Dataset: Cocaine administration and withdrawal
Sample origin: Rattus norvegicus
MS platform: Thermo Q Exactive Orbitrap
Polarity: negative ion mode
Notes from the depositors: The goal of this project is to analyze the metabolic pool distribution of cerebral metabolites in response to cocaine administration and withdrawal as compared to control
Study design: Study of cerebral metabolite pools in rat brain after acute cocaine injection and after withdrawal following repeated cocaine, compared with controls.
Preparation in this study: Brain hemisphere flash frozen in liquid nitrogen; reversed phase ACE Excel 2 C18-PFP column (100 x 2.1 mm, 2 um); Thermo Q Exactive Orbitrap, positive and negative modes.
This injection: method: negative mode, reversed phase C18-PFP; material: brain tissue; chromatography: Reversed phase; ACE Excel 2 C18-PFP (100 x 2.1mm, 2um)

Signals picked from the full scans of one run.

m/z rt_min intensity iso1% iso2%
981.9 3.62 9.3e3 - -
794.6 3.64 2.2e4 50 -
995.2 3.64 8.5e3 - -
913.1 3.64 6.1e3 - -
981.2 3.65 8.3e3 - -
928.2 3.65 7.9e3 - -
936.3 3.65 5.8e3 - -
410.3 3.66 2.0e4 - -
411.3 3.66 1.7e4 27 -
936.1 3.66 7.7e3 79 -
648.3 3.66 5.9e3 - -
926.4 3.67 1.1e4 - -
979.0 3.67 6.1e3 75 -
221.1 3.67 5.8e3 - -
915.5 3.68 3.4e4 66 11
903.5 3.68 1.2e4 - -
836.6 3.68 1.1e4 - -
428.2 3.68 7.7e3 - -
898.6 3.68 6.4e3 - -
927.3 3.69 2.0e4 - -
143.1 3.69 1.8e4 - -
669.2 3.69 1.1e4 44 -
938.3 3.69 8.8e3 - -
408.3 3.69 8.3e3 - -
197.1 3.69 9.0e3 - -
933.8 3.70 7.5e3 - -
405.3 3.70 7.4e3 36 23
358.1 3.72 7.2e3 - -
879.8 3.73 1.4e4 - -
879.1 3.74 2.0e4 31 -
905.4 3.74 8.1e3 39 -
589.2 3.74 7.8e3 - -
890.3 3.74 7.0e3 - -
721.9 3.75 2.5e4 - -
241.1 3.75 2.0e4 16 -
364.3 3.75 7.3e3 - -
815.5 3.76 7.4e3 - -
496.3 3.77 6.1e3 - -
502.2 3.78 6.4e3 - -
299.2 3.78 6.4e3 31 -
850.7 3.79 1.8e4 34 -
198.1 3.79 7.0e3 - -
387.2 3.79 6.7e3 - -
984.8 3.79 1.8e4 - -
330.2 3.79 7.7e3 - -
872.8 3.79 5.7e3 60 -
397.2 3.79 5.6e3 - -
991.2 3.80 2.2e4 41 -
227.0 3.80 8.1e3 - -
992.8 3.80 7.4e3 - -
995.7 3.80 7.1e3 - -
862.6 3.80 6.4e3 - -
454.3 3.80 5.7e3 49 -
980.1 3.81 3.6e4 43 -
479.1 3.83 1.5e4 26 -
228.2 3.83 1.3e4 - -
501.1 3.83 7.4e3 - -
281.2 3.84 1.8e4 - -
348.3 3.84 5.9e3 - -
494.3 3.84 9.8e3 - -
334.3 3.84 7.0e3 - -
601.4 3.85 8.5e3 - -
249.1 3.85 7.3e3 - -
859.8 3.85 5.9e3 - -
998.7 3.86 2.6e4 40 -
989.3 3.86 1.7e4 19 -
363.2 3.86 1.1e4 - -
364.2 3.86 1.1e4 35 -
570.3 3.87 2.0e4 25 -
317.2 3.87 1.2e4 - -
951.8 3.87 7.4e3 - -
809.2 3.87 7.0e3 - -
808.2 3.87 6.3e3 - -
346.1 3.88 1.8e4 24 -
477.4 3.89 3.6e4 20 -
307.1 3.89 1.0e4 25 -
499.3 3.89 8.2e3 53 -
238.3 3.89 5.9e3 - -
513.3 3.89 1.1e4 39 -
430.3 3.89 5.8e3 - -
411.2 3.90 9.0e3 40 -
250.7 3.91 3.1e4 8 -
292.3 3.91 8.2e3 - -
502.2 3.92 6.0e3 47 -
269.1 3.92 2.6e4 12 -
483.2 3.92 1.4e4 36 15
228.9 3.92 1.0e4 - -
228.1 3.92 9.8e3 - -
852.6 3.92 8.6e3 82 -
373.3 3.92 6.6e3 - -
413.3 3.93 3.3e4 30 20
931.5 3.93 9.9e3 58 -
853.0 3.93 7.7e3 - -
272.7 3.94 5.7e3 - -
991.8 3.96 2.2e4 59 -
393.2 3.96 6.4e3 - -
265.0 3.97 1.5e4 21 -
242.2 3.98 1.4e4 - -
274.2 3.98 9.9e3 19 -
896.7 3.99 9.5e3 58 20
